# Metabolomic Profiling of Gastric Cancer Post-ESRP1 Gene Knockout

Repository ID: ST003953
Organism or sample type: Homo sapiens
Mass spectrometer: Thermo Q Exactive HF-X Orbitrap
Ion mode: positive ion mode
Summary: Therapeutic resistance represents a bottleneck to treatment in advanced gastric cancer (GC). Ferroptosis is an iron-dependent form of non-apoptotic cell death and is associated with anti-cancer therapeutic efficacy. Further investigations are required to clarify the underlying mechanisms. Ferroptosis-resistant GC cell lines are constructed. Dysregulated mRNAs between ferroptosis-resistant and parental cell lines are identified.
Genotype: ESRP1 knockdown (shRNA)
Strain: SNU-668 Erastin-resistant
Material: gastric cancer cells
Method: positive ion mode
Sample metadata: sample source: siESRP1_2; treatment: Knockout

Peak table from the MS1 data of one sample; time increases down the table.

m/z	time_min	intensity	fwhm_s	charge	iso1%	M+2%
542.321	6.34	2.9e6	5	-	-	-
458.346	6.34	1.8e6	4	-	-	-
217.105	6.34	1.3e6	14	-	-	-
113.060	6.34	8.9e5	4	-	-	-
371.315	6.34	8.2e5	5	-	-	-
520.339	6.35	8.7e6	5	1	28	-
463.302	6.35	4.1e6	3	1	31	-
357.146	6.35	1.0e6	5	-	-	-
453.279	6.35	9.4e5	5	-	-	-
414.320	6.35	9.1e5	3	-	-	-
523.244	6.35	7.9e5	2	-	-	-
235.205	6.36	4.6e6	3	-	-	-
419.275	6.36	2.8e6	2	-	-	-
352.245	6.36	2.2e6	4	-	-	-
449.286	6.36	2.0e6	8	-	-	-
107.967	6.36	2.0e6	22	-	-	-
632.356	6.36	1.7e6	3	-	-	-
217.195	6.36	1.6e6	9	-	-	-
84.088	6.36	1.5e6	9	-	-	-
553.255	6.36	1.4e6	2	-	-	-
569.228	6.36	9.9e5	2	-	-	-
644.494	6.36	8.9e5	2	-	-	-
172.133	6.36	7.2e6	4	1	12	-
531.273	6.36	4.7e6	3	1	53	-
282.260	6.36	2.9e6	15	-	-	-
122.097	6.36	2.0e6	31	-	-	-
600.467	6.36	1.3e6	5	-	-	-
368.219	6.36	1.3e6	6	-	-	-
548.299	6.36	1.2e6	3	-	-	-
194.115	6.36	1.1e6	2	-	-	-
410.026	6.36	1.1e6	2	-	-	-
155.106	6.36	1.1e6	3	-	-	-
387.234	6.36	1.0e6	7	-	-	-
277.216	6.36	1.0e6	4	-	-	-
456.440	6.37	5.4e6	4	1	30	-
556.441	6.37	2.0e6	3	-	-	-
170.117	6.37	1.9e6	3	-	-	-
90.055	6.37	1.6e6	25	-	-	-
188.128	6.37	1.5e6	4	-	-	-
363.289	6.37	1.4e6	3	-	-	-
321.240	6.37	1.3e6	2	-	-	-
444.331	6.37	1.0e6	3	-	-	-
500.466	6.37	1.0e6	2	-	-	-
153.091	6.37	9.2e5	3	-	-	-
375.250	6.37	8.0e5	3	-	-	-
84.095	6.38	3.7e6	9	-	-	-
338.341	6.38	2.8e6	20	-	-	-
203.128	6.38	2.6e6	7	-	-	-
546.354	6.38	2.4e6	5	1	41	-
728.520	6.38	2.2e6	12	-	-	-
504.307	6.38	2.0e6	3	-	-	-
328.321	6.38	1.5e6	3	-	-	-
561.396	6.38	1.0e6	2	-	-	-
833.240	6.38	9.8e5	3	-	-	-
457.276	6.38	8.7e5	3	-	-	-
245.136	6.39	1.2e7	20	1	11	-
337.234	6.39	1.1e7	3	1	20	-
516.293	6.39	4.6e6	6	-	-	-
340.284	6.39	4.5e6	3	-	-	-
285.297	6.39	2.7e6	22	-	-	-
512.415	6.39	2.3e6	3	-	-	-
324.289	6.39	1.9e6	7	-	-	-
482.323	6.39	1.6e6	2	-	-	-
436.282	6.39	1.2e6	4	-	-	-
167.154	6.39	1.2e6	29	-	-	-
89.507	6.39	9.4e5	4	-	-	-
70.569	6.39	9.0e5	17	-	-	-
243.210	6.40	3.8e6	4	1	21	-
362.265	6.40	2.6e6	3	-	-	-
465.308	6.40	2.4e6	3	-	-	-
558.436	6.40	2.2e6	4	-	-	-
472.435	6.40	2.0e6	7	-	-	-
468.388	6.40	1.7e6	3	-	-	-
516.330	6.40	1.3e6	6	-	-	-
149.096	6.40	1.2e6	4	-	-	-
802.533	6.40	1.2e6	5	-	-	-
359.216	6.40	1.1e6	3	-	-	-
145.101	6.40	9.6e5	3	-	-	-
159.117	6.40	9.3e5	4	-	-	-
85.087	6.40	8.6e5	3	-	-	-
240.232	6.40	8.9e6	3	-	-	-
397.279	6.40	8.2e6	93	1	30	-
421.266	6.40	3.0e6	9	-	-	-
809.585	6.40	2.3e6	9	-	-	-
357.267	6.40	1.7e6	10	-	-	-
424.362	6.40	1.6e6	2	-	-	-
832.239	6.40	1.6e6	12	-	-	-
514.482	6.40	1.3e6	9	-	-	-
487.290	6.40	1.1e6	3	-	-	-
780.553	6.41	9.9e6	5	1	47	-
311.313	6.41	5.4e6	19	-	-	-
429.318	6.41	4.4e6	3	-	-	-
134.071	6.41	3.7e6	26	-	-	-
508.339	6.41	3.3e6	3	-	-	-
266.247	6.41	2.2e6	6	-	-	-
282.365	6.41	2.0e6	10	-	-	-
336.325	6.41	1.9e6	2	-	-	-
564.553	6.41	1.6e6	7	-	-	-
614.482	6.41	1.4e6	2	-	-	-
417.245	6.41	1.3e6	6	-	-	-
